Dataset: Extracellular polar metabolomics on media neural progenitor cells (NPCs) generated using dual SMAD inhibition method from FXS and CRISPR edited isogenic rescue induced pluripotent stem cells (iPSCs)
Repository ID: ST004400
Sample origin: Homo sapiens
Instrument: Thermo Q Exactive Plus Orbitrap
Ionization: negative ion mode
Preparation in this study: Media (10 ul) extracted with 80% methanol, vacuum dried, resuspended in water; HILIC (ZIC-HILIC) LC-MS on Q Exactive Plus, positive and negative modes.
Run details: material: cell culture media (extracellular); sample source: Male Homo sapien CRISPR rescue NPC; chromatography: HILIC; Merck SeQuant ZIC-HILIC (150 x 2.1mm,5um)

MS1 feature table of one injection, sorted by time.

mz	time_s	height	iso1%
111.044	149	6.7e4	-
118.861	149	6.5e4	-
144.019	149	5.9e4	-
149.071	149	5.7e4	-
166.887	151	2.9e5	-
118.899	151	2.0e5	-
197.083	151	1.2e5	-
127.039	151	1.0e5	-
178.072	151	8.3e4	-
103.998	151	7.9e4	-
234.932	151	7.6e4	-
187.097	151	7.5e4	-
80.010	151	6.3e4	-
135.038	151	5.8e4	-
156.066	151	5.5e4	-
94.992	152	1.6e5	-
137.023	152	1.0e5	-
168.049	152	7.8e4	-
171.011	154	8.7e4	-
118.908	155	9.6e4	-
164.034	155	6.9e4	-
154.050	155	5.4e4	-
113.023	157	6.6e5	-
117.927	157	1.2e5	-
162.959	157	8.0e4	-
94.982	157	7.8e4	-
139.039	157	7.4e4	-
156.943	158	1.4e5	-
182.029	158	6.8e4	-
80.915	158	5.8e4	-
371.060	159	4.9e5	22
234.921	159	1.2e5	-
100.984	159	9.9e4	-
288.909	159	7.0e4	-
126.027	159	6.7e4	-
181.991	161	1.2e5	-
74.990	161	1.2e5	-
104.024	161	1.1e5	-
184.991	161	9.1e4	-
100.998	161	7.6e4	-
158.054	161	6.8e4	-
84.027	161	6.2e4	-
156.066	161	6.1e4	-
215.068	162	5.6e4	-
272.883	164	1.2e5	-
220.101	164	8.6e4	-
174.954	165	3.4e5	-
212.057	165	6.4e4	-
233.924	167	1.6e5	-
134.972	167	7.0e4	-
193.017	167	6.8e4	-
293.891	167	8.1e4	-
281.108	167	5.8e4	-
292.892	168	3.9e5	-
310.902	168	2.4e5	-
370.869	168	6.1e4	-
111.044	168	5.7e4	-
311.902	168	5.6e4	-
195.905	169	1.5e5	-
109.028	169	7.8e4	-
137.986	171	7.9e4	-
154.050	171	6.7e4	-
158.054	172	9.7e4	-
143.070	172	7.0e4	-
140.071	172	6.3e4	-
182.963	172	6.0e4	-
172.062	174	6.2e5	-
187.062	174	5.7e5	-
213.089	174	4.8e5	-
225.089	174	4.5e5	-
184.062	174	4.2e5	-
214.073	174	4.0e5	-
116.024	174	4.0e5	-
108.038	174	3.6e5	-
138.030	174	2.9e5	-
89.013	174	2.8e5	-
196.062	174	2.8e5	-
120.019	174	2.7e5	-
156.056	174	2.7e5	-
191.093	174	2.3e5	-
211.073	174	2.2e5	-
147.030	174	2.1e5	-
158.035	174	2.1e5	-
155.035	174	2.0e5	-
169.051	174	2.0e5	-
170.046	174	1.9e5	-
199.073	174	1.9e5	-
188.093	174	1.8e5	-
255.100	174	1.7e5	5
226.073	174	1.6e5	-
230.104	174	1.6e5	-
201.089	174	1.6e5	-
223.073	174	1.4e5	-
172.070	174	1.4e5	-
146.046	174	1.4e5	-
100.945	174	1.4e5	-
213.078	174	1.3e5	-
212.057	174	1.3e5	-
172.051	174	1.3e5	-
197.083	174	1.3e5	-
